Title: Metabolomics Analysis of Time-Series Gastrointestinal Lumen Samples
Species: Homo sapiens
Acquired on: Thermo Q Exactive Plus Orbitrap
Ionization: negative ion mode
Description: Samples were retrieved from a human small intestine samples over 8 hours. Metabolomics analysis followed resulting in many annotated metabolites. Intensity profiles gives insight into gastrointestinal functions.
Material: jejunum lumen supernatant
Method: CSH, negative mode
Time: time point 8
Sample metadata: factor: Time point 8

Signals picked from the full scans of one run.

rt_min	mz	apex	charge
7.07	269.0876	1.8e5	-
7.08	212.1323	1.3e6	-
7.08	230.0479	5.3e5	-
7.08	393.2946	3.4e5	-
7.08	284.2666	3.3e5	-
7.08	316.1031	4.9e5	-
7.08	135.0342	3.1e5	-
7.08	683.5285	3.0e5	-
7.08	325.1831	2.7e5	-
7.08	199.1692	1.6e5	-
7.08	437.4352	1.5e5	-
7.09	298.1290	6.4e5	-
7.09	652.5868	6.3e5	1
7.09	331.2662	4.8e5	-
7.09	777.5910	3.1e5	-
7.09	820.6406	2.8e5	-
7.10	358.1500	1.3e6	1
7.10	433.3340	1.0e6	1
7.10	293.1749	1.0e6	1
7.10	449.3110	7.1e5	-
7.10	577.4126	4.7e5	-
7.10	143.1062	4.4e5	-
7.10	628.5415	1.3e5	-
7.10	419.3184	5.2e5	-
7.10	465.3237	2.4e5	-
7.10	226.0896	2.0e5	-
7.11	344.1344	4.0e5	-
7.11	232.9782	1.9e5	-
7.11	344.9292	1.7e5	-
7.12	304.2137	1.7e5	-
7.12	639.5191	1.4e5	-
7.12	212.0203	1.2e6	1
7.12	704.6187	1.4e5	-
7.12	300.9113	1.4e5	-
7.13	691.5508	4.0e5	1
7.13	620.4621	1.7e5	-
7.13	171.1376	1.7e5	-
7.13	213.1332	1.5e5	-
7.14	212.0148	1.2e6	-
7.14	682.5255	4.7e5	1
7.14	279.2320	2.6e5	-
7.14	439.2821	1.9e5	-
7.14	118.0282	1.7e5	-
7.14	450.3133	1.7e5	-
7.15	681.5217	5.8e5	-
7.15	139.0054	5.8e5	-
7.15	137.0258	2.1e5	-
7.15	215.0811	1.4e5	-
7.15	334.1057	1.2e5	-
7.15	212.0996	2.2e5	-
7.15	483.3266	1.9e5	-
7.15	148.1117	1.6e5	-
7.15	482.3316	1.5e5	-
7.15	220.0190	1.5e5	-
7.16	212.0960	1.9e5	-
7.16	394.2616	1.5e5	-
7.16	508.3480	1.4e5	-
7.16	654.5602	1.3e5	-
7.18	176.9480	2.1e5	-
7.18	292.8906	1.7e5	-
7.19	812.6609	3.1e5	-
7.19	872.6812	2.9e5	1
7.19	445.2202	2.1e5	-
7.19	849.6399	1.8e5	-
7.19	629.4910	1.4e5	-
7.19	382.9141	1.4e5	-
7.19	156.9419	1.4e5	-
7.21	848.6362	2.7e5	-
7.21	311.1677	2.3e5	-
7.21	116.9709	1.8e5	-
7.21	850.6374	1.3e5	-
7.22	813.6637	1.2e5	-
7.23	210.9304	2.3e5	-
7.23	155.9455	1.4e5	-
7.24	135.0342	2.5e5	-
7.24	212.0960	2.0e5	-
7.24	212.9264	2.7e5	-
7.24	211.2260	2.6e5	-
7.24	904.7082	1.3e5	-
7.24	140.9998	7.9e5	-
7.24	213.0888	1.6e5	-
7.25	304.2075	1.3e5	-
7.26	844.6877	2.4e5	1
7.26	212.0206	8.6e5	-
7.26	880.6639	1.6e5	-
7.26	316.9832	1.2e5	-
7.27	213.1356	1.6e5	-
7.28	208.9335	4.2e5	-
7.28	212.0482	1.6e5	-
7.28	330.9989	1.3e5	-
7.29	381.0083	1.6e5	-
7.30	643.5060	1.0e6	1
7.30	627.5581	2.5e5	1
7.30	334.1055	1.3e5	-
7.31	651.6029	1.5e5	-
7.31	653.5347	4.8e5	1
7.31	233.9230	1.4e5	-
7.33	213.0887	1.7e5	-
7.33	646.5067	1.5e5	-
7.33	212.0208	8.5e5	1
7.33	139.0055	4.0e5	-
7.35	440.9963	1.2e5	-
7.36	669.5220	8.1e5	1
7.36	159.9741	3.0e5	-
7.36	140.9843	1.4e5	-
7.36	336.9632	1.3e5	-
7.37	232.9782	1.5e5	-
7.39	642.5583	2.3e5	-
7.40	135.0342	2.3e5	-
7.41	716.5951	2.4e5	1
7.41	213.0197	1.7e5	-
7.41	212.1068	1.5e5	-
7.42	869.5555	1.3e5	-
7.43	213.0148	1.2e5	-
7.44	212.0202	1.0e6	-
7.44	387.0251	1.9e5	-
7.45	212.1326	1.3e6	-
7.45	451.4506	4.2e5	1
7.47	310.9012	1.7e5	-
7.47	455.0125	1.4e5	-
7.47	873.7054	1.3e5	1
7.47	212.0134	6.3e5	-
7.48	141.0128	2.2e5	-
7.50	394.2617	1.6e5	-
7.50	140.9847	1.3e5	-
7.50	826.6761	3.3e5	-
7.50	212.9266	3.0e5	-
7.51	862.6528	4.5e5	1
7.51	886.6967	4.2e5	1
7.52	269.2477	1.3e5	-
7.52	827.6794	1.6e5	-
7.52	872.6820	1.3e5	-
7.52	141.0453	1.3e5	-
7.53	286.9110	2.4e5	-
7.54	864.6524	2.0e5	1
7.55	288.9079	1.3e5	-
7.56	233.9230	1.4e5	-
7.57	631.5057	3.3e5	1
7.59	135.0342	2.6e5	-
7.59	156.9420	1.4e5	-
7.59	154.9459	1.2e6	-
7.59	655.5502	9.1e5	1
7.59	481.3288	5.2e5	1
7.59	439.2821	1.9e5	-
7.59	220.0191	1.8e5	-
7.59	196.0237	1.4e5	-
7.61	240.9444	1.3e5	-
7.62	507.3730	4.4e5	-
7.62	159.1012	1.7e5	-
7.62	449.3110	8.7e5	1
7.62	577.4127	5.1e5	1
7.62	230.0479	3.2e5	-
7.62	777.5905	2.8e5	-
7.62	284.2667	2.5e5	-
7.62	276.9908	2.3e5	-
7.62	383.1736	2.2e5	-
7.62	157.0855	1.9e5	-
7.62	344.9295	1.7e5	-
7.62	681.2444	1.5e5	-
7.63	725.5732	4.7e5	1
7.63	711.5583	3.2e5	1
7.63	819.6378	3.1e5	1
7.63	287.9934	2.0e5	-
7.63	226.0896	1.9e5	-
7.63	724.5772	1.9e5	-
7.64	358.1500	1.0e6	1
7.64	664.5509	7.4e5	1
7.64	170.3913	5.7e5	-
7.64	419.3185	5.3e5	1
7.64	619.4598	3.6e5	1
7.64	415.3052	3.3e5	-
7.64	135.0343	3.0e5	-
7.64	170.6423	2.8e5	-
7.64	170.3959	2.6e5	-
7.64	256.0820	2.2e5	-
7.64	213.1329	2.0e5	-
7.64	445.3524	1.7e5	-
7.64	710.5579	1.4e5	-
7.64	170.6464	1.3e5	-
7.64	433.3339	9.4e5	1
7.64	293.1748	7.4e5	1
7.64	269.0875	1.9e5	-
7.64	213.0212	1.9e5	-
7.64	276.9420	1.9e5	-
7.65	298.1290	5.2e5	-
7.65	393.2837	4.8e5	1
7.65	316.1030	3.8e5	-
7.65	286.1107	2.0e5	-
7.65	778.5919	1.7e5	-
7.65	309.2789	1.6e5	-
7.65	690.5660	1.4e5	-
7.66	469.2644	2.8e5	-
7.66	379.2673	2.0e5	-
7.66	549.5602	1.6e5	-
7.66	417.3211	1.3e5	-
7.67	212.9259	2.6e5	-
7.67	211.2268	2.5e5	-
7.67	121.0279	1.5e5	-
7.67	344.1343	5.7e5	-
7.67	393.2945	2.7e5	-
